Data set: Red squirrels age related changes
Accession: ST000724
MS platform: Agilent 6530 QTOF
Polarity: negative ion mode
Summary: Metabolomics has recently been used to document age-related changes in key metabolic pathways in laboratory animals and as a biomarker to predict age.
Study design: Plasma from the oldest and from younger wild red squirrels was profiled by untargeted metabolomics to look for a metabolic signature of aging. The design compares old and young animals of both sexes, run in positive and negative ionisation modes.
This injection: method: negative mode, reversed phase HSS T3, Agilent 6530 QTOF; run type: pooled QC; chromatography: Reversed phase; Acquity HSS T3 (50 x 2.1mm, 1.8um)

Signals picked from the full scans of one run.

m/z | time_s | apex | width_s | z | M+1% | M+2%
613.411 | 1429 | 1.7e3 | 2 | - | - | -
194.924 | 1429 | 1.7e3 | 24 | - | - | -
721.550 | 1430 | 1.4e3 | 4 | 1 | 48 | -
798.529 | 1431 | 6.8e3 | 8 | 1 | 55 | 19
869.524 | 1431 | 4.7e3 | 4 | - | - | -
793.512 | 1431 | 1.8e3 | 4 | 1 | 41 | -
859.495 | 1431 | 1.8e3 | 3 | - | - | -
788.508 | 1431 | 1.5e3 | 8 | 1 | 55 | 40
763.560 | 1432 | 6.3e3 | 4 | 1 | 44 | -
791.509 | 1432 | 3.5e3 | 4 | - | - | -
863.523 | 1432 | 2.2e3 | 3 | 1 | 45 | 25
937.511 | 1432 | 2.0e3 | 4 | 1 | 58 | 23
819.512 | 1432 | 1.8e3 | 2 | - | - | -
931.501 | 1432 | 1.6e3 | 4 | 1 | 54 | -
859.503 | 1432 | 1.6e3 | 4 | 1 | 61 | -
831.549 | 1432 | 1.3e3 | 4 | 1 | 53 | -
872.545 | 1432 | 2.9e3 | 4 | 1 | 54 | 31
753.531 | 1432 | 1.3e3 | 5 | 1 | 56 | -
363.326 | 1433 | 1.7e3 | 4 | - | - | -
771.563 | 1433 | 1.4e3 | 8 | - | - | -
134.893 | 1434 | 5.4e3 | 4 | - | - | -
446.377 | 1434 | 4.3e3 | 4 | 1 | 36 | -
115.921 | 1434 | 1.8e3 | 7 | - | - | -
164.913 | 1434 | 1.4e3 | 4 | - | - | -
101.024 | 1434 | 1.7e3 | 6 | - | - | -
153.868 | 1434 | 1.6e3 | 8 | - | - | -
866.518 | 1434 | 1.6e3 | 8 | 1 | 58 | -
115.955 | 1434 | 1.6e3 | 8 | - | - | -
606.485 | 1434 | 1.5e3 | 3 | - | - | -
579.440 | 1434 | 1.4e3 | 4 | 1 | 46 | -
616.515 | 1434 | 1.3e3 | 3 | - | - | -
129.936 | 1435 | 7.7e3 | 13 | - | - | -
119.908 | 1435 | 6.5e3 | 7 | 1 | 13 | 35
160.841 | 1435 | 3.6e3 | 4 | - | - | -
165.895 | 1435 | 3.0e3 | 8 | - | - | -
134.865 | 1435 | 2.6e3 | 12 | - | - | -
110.977 | 1435 | 2.1e3 | 5 | - | - | -
172.868 | 1435 | 1.9e3 | 6 | - | - | -
180.972 | 1435 | 1.9e3 | 65 | - | - | -
294.182 | 1435 | 1.8e3 | 6 | - | - | -
449.362 | 1435 | 1.6e3 | 4 | 1 | 36 | -
576.475 | 1435 | 1.5e3 | 3 | 1 | 43 | 33
215.034 | 1435 | 1.5e3 | 3 | - | - | -
164.836 | 1435 | 1.4e3 | 4 | - | - | -
163.897 | 1435 | 8.8e3 | 6 | - | - | -
162.839 | 1435 | 3.3e3 | 4 | - | - | -
132.938 | 1435 | 2.9e3 | 7 | - | - | -
207.836 | 1435 | 2.9e3 | 5 | - | - | -
102.948 | 1435 | 1.9e3 | 6 | - | - | -
351.185 | 1435 | 1.6e3 | 4 | - | - | -
203.885 | 1435 | 1.3e3 | 6 | - | - | -
248.961 | 1436 | 4.8e3 | 44 | - | - | -
205.840 | 1436 | 2.7e3 | 5 | - | - | -
170.871 | 1436 | 2.7e3 | 5 | - | - | -
201.889 | 1436 | 2.1e3 | 5 | - | - | -
984.520 | 1436 | 1.9e3 | 4 | 1 | 50 | -
242.943 | 1436 | 1.9e3 | 22 | - | - | -
386.235 | 1436 | 1.5e3 | 5 | - | - | -
916.533 | 1436 | 3.9e3 | 4 | 1 | 56 | -
838.517 | 1436 | 3.9e3 | 4 | 1 | 56 | 43
842.520 | 1436 | 2.6e3 | 4 | 1 | 54 | -
136.897 | 1436 | 1.9e3 | 4 | - | - | -
180.899 | 1436 | 1.4e3 | 4 | - | - | -
765.513 | 1436 | 1.3e3 | 2 | - | - | -
173.926 | 1437 | 8.5e3 | 12 | - | - | -
734.536 | 1437 | 5.9e3 | 2 | 1 | 49 | -
565.370 | 1437 | 4.5e3 | 3 | 1 | 35 | 47
132.869 | 1437 | 2.7e3 | 46 | - | - | -
376.927 | 1437 | 1.8e3 | 23 | - | - | -
737.525 | 1437 | 1.5e3 | 3 | 1 | 33 | -
148.931 | 1437 | 1.3e3 | 7 | - | - | -
173.958 | 1437 | 6.7e3 | 24 | - | - | -
362.946 | 1437 | 6.2e3 | 11 | 1 | 30 | -
203.972 | 1437 | 2.9e3 | 9 | 1 | 25 | -
159.947 | 1437 | 2.0e3 | 24 | - | - | -
187.941 | 1437 | 1.3e3 | 8 | - | - | -
786.536 | 1438 | 5.8e3 | 4 | 1 | 53 | -
554.478 | 1438 | 1.6e3 | 4 | - | - | -
171.947 | 1438 | 1.5e3 | 9 | - | - | -
759.565 | 1439 | 1.4e3 | 6 | - | - | -
770.536 | 1439 | 1.3e3 | 5 | 1 | 64 | 27
960.519 | 1440 | 7.0e3 | 7 | 1 | 57 | -
736.495 | 1440 | 4.8e3 | 4 | 1 | 43 | -
954.505 | 1440 | 2.4e3 | 7 | 1 | 53 | -
910.496 | 1440 | 2.3e3 | 7 | 1 | 60 | -
882.504 | 1440 | 4.8e3 | 7 | 1 | 58 | 48
972.476 | 1440 | 1.3e3 | 7 | - | - | -
348.949 | 1441 | 2.9e3 | 8 | - | - | -
950.491 | 1441 | 2.7e3 | 6 | 1 | 46 | 45
363.950 | 1441 | 1.6e3 | 8 | - | - | -
487.305 | 1441 | 1.3e3 | 18 | - | - | -
231.931 | 1442 | 4.9e3 | 24 | - | - | -
136.893 | 1442 | 2.5e3 | 6 | - | - | -
207.924 | 1442 | 2.1e3 | 4 | - | - | -
255.232 | 1442 | 1.5e3 | 4 | - | - | -
456.218 | 1442 | 1.4e3 | 5 | - | - | -
148.931 | 1442 | 1.4e3 | 7 | - | - | -
746.537 | 1442 | 1.4e3 | 3 | - | - | -
383.353 | 1442 | 1.4e3 | 3 | - | - | -
428.187 | 1442 | 2.0e3 | 5 | - | - | -
215.957 | 1442 | 1.3e3 | 9 | - | - | -
868.533 | 1443 | 4.6e3 | 3 | - | - | -
898.560 | 1443 | 4.6e3 | 4 | 1 | 59 | 21
790.518 | 1443 | 4.3e3 | 3 | 1 | 48 | -
936.520 | 1443 | 1.5e3 | 3 | 1 | 71 | -
735.561 | 1443 | 1.3e3 | 3 | - | - | -
802.550 | 1443 | 3.9e3 | 5 | 1 | 35 | -
873.515 | 1443 | 1.7e3 | 7 | - | - | -
883.541 | 1444 | 5.2e3 | 6 | - | - | -
806.536 | 1444 | 2.2e3 | 6 | - | - | -
819.505 | 1444 | 1.3e3 | 6 | - | - | -
836.544 | 1444 | 2.8e3 | 4 | 1 | 39 | -
580.495 | 1444 | 2.7e3 | 4 | 1 | 43 | 12
820.566 | 1444 | 2.3e3 | 6 | 1 | 76 | 26
459.347 | 1444 | 2.2e3 | 4 | 1 | 37 | -
833.514 | 1445 | 3.4e3 | 6 | 1 | 58 | -
687.544 | 1445 | 2.5e3 | 6 | 1 | 44 | 16
817.559 | 1445 | 3.5e3 | 5 | - | - | -
501.451 | 1445 | 1.3e3 | 4 | 1 | 38 | -
720.518 | 1446 | 7.4e3 | 4 | 1 | 45 | 12
877.529 | 1446 | 2.6e3 | 6 | 1 | 61 | -
653.585 | 1446 | 4.2e3 | 3 | 1 | 38 | -
507.274 | 1446 | 2.1e3 | 18 | 1 | 42 | -
805.529 | 1447 | 3.8e3 | 6 | - | - | -
786.510 | 1447 | 3.6e3 | 5 | 1 | 53 | -
807.528 | 1447 | 1.9e3 | 4 | - | - | -
895.501 | 1447 | 1.4e3 | 5 | - | - | -
945.511 | 1447 | 1.3e3 | 6 | - | - | -
942.548 | 1447 | 2.3e3 | 3 | 1 | 67 | -
864.537 | 1447 | 2.1e3 | 4 | 1 | 53 | 47
643.555 | 1447 | 1.8e3 | 2 | 1 | 51 | 49
163.898 | 1448 | 2.1e3 | 4 | - | - | -
951.527 | 1448 | 1.8e3 | 4 | - | - | -
348.943 | 1448 | 1.3e3 | 5 | - | - | -
590.492 | 1448 | 5.0e3 | 3 | 1 | 40 | 37
880.533 | 1448 | 1.8e3 | 3 | 1 | 62 | -
746.576 | 1448 | 1.5e3 | 4 | - | - | -
119.908 | 1448 | 1.5e3 | 5 | - | - | -
986.534 | 1449 | 3.1e3 | 3 | 1 | 66 | -
710.594 | 1449 | 2.8e3 | 4 | 1 | 46 | -
908.517 | 1449 | 2.4e3 | 3 | 1 | 54 | 55
362.945 | 1449 | 2.2e3 | 5 | 1 | 37 | -
980.516 | 1449 | 1.4e3 | 4 | 1 | 52 | -
134.868 | 1449 | 2.3e3 | 3 | - | - | -
936.512 | 1450 | 2.0e3 | 4 | 1 | 58 | 30
856.536 | 1450 | 1.5e3 | 3 | 1 | 52 | -
391.289 | 1450 | 1.3e3 | 11 | 1 | 32 | -
595.376 | 1450 | 2.8e3 | 5 | 1 | 32 | 39
778.520 | 1450 | 1.7e3 | 4 | - | - | -
491.360 | 1451 | 8.1e3 | 8 | 1 | 37 | 19
512.281 | 1451 | 2.5e3 | 8 | - | - | -
598.505 | 1451 | 2.1e3 | 4 | 1 | 43 | -
568.494 | 1451 | 4.5e3 | 4 | 1 | 39 | 11
487.259 | 1452 | 8.2e3 | 4 | 1 | 31 | 45
385.332 | 1452 | 2.2e3 | 4 | - | - | -
700.492 | 1452 | 1.8e3 | 4 | - | - | -
559.472 | 1452 | 1.6e3 | 5 | 1 | 43 | -
781.584 | 1452 | 6.2e3 | 3 | 1 | 53 | 51
701.639 | 1452 | 1.3e3 | 3 | 1 | 54 | -
485.260 | 1452 | 1.3e3 | 4 | 1 | 43 | -
685.530 | 1453 | 1.6e3 | 4 | 1 | 44 | -
720.499 | 1454 | 3.4e3 | 6 | 1 | 47 | -
806.497 | 1454 | 2.0e3 | 3 | 1 | 47 | -
868.533 | 1455 | 8.9e3 | 8 | 1 | 50 | 18
134.867 | 1455 | 2.2e3 | 4 | - | - | -
858.505 | 1455 | 1.9e3 | 4 | 1 | 48 | 46
936.516 | 1456 | 2.5e3 | 4 | 1 | 53 | 23
838.558 | 1456 | 2.4e3 | 5 | 1 | 53 | -
159.947 | 1456 | 2.1e3 | 10 | - | - | -
841.552 | 1456 | 1.7e3 | 5 | 1 | 78 | -
348.950 | 1456 | 1.4e3 | 4 | - | - | -
144.923 | 1456 | 7.3e3 | 18 | - | - | -
884.523 | 1456 | 2.5e3 | 6 | - | - | -
163.898 | 1456 | 2.2e3 | 5 | - | - | -
119.908 | 1456 | 1.7e3 | 8 | - | - | -
391.288 | 1456 | 1.5e3 | 10 | - | - | -
242.944 | 1456 | 1.5e3 | 9 | - | - | -
365.341 | 1457 | 6.3e3 | 3 | 1 | 25 | -
362.946 | 1457 | 3.2e3 | 6 | 1 | 30 | -
538.296 | 1457 | 2.4e3 | 3 | 1 | 48 | -
900.574 | 1457 | 2.1e3 | 8 | 1 | 60 | 26
203.972 | 1457 | 1.9e3 | 9 | - | - | -
844.534 | 1457 | 1.8e3 | 5 | 1 | 71 | -
494.271 | 1457 | 1.5e3 | 3 | - | - | -
962.536 | 1457 | 3.9e3 | 5 | 1 | 52 | 18
433.328 | 1457 | 2.0e3 | 4 | 1 | 34 | -
956.514 | 1457 | 1.7e3 | 6 | 1 | 70 | 31
887.540 | 1457 | 1.5e3 | 12 | - | - | -
814.560 | 1458 | 6.3e3 | 7 | 1 | 47 | -
956.975 | 1458 | 1.7e3 | 119 | - | - | -
171.947 | 1458 | 1.5e3 | 7 | - | - | -
810.563 | 1458 | 1.3e3 | 6 | 1 | 70 | -
741.541 | 1458 | 2.0e3 | 4 | 1 | 36 | -
812.531 | 1458 | 1.2e3 | 8 | - | - | -
147.927 | 1459 | 1.4e3 | 19 | - | - | -
732.498 | 1460 | 2.8e3 | 4 | 1 | 52 | -
986.537 | 1461 | 2.0e3 | 5 | 1 | 48 | -
908.518 | 1461 | 1.3e3 | 4 | 1 | 59 | -
830.512 | 1461 | 2.8e3 | 2 | - | - | -
944.561 | 1461 | 1.6e3 | 4 | 1 | 63 | -
